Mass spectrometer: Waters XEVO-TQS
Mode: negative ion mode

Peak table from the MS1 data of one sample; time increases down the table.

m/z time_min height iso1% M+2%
255.182 6.65 1.2e6 - -
118.561 6.65 6.0e5 - -
208.896 6.69 9.7e5 - -
118.625 6.69 7.6e5 - -
272.787 6.69 6.3e5 - -
117.089 6.74 2.2e6 - -
196.604 6.74 1.4e6 - -
311.198 6.74 1.4e6 - -
195.772 6.74 1.2e6 - -
273.747 6.74 1.2e6 - -
62.219 6.74 8.0e5 - -
115.168 6.74 7.7e5 - -
61.963 6.74 6.9e5 - -
195.388 6.74 6.0e5 - -
292.825 6.74 4.4e5 - -
173.108 6.78 3.9e6 - -
172.724 6.78 3.7e6 - -
172.468 6.78 2.3e6 - -
173.300 6.78 2.0e6 - -
194.427 6.78 2.0e6 - -
115.104 6.78 8.4e5 - -
201.150 6.78 8.2e5 - -
200.701 6.78 8.1e5 - -
195.836 6.83 1.7e6 - -
141.225 6.83 1.3e6 - -
173.364 6.83 1.2e6 - -
119.329 6.83 7.0e5 - -
155.310 6.83 6.3e5 - -
274.196 6.87 1.3e6 - -
196.476 6.87 9.1e5 - -
220.804 6.87 7.5e5 - -
164.722 6.87 6.4e5 - -
195.580 6.87 5.3e5 - -
195.196 6.91 2.0e6 - -
140.841 6.91 1.7e6 - -
141.353 6.91 1.4e6 - -
195.644 6.91 1.1e6 - -
155.246 6.91 1.1e6 - -
274.131 6.91 1.0e6 - -
164.850 6.91 6.9e5 - -
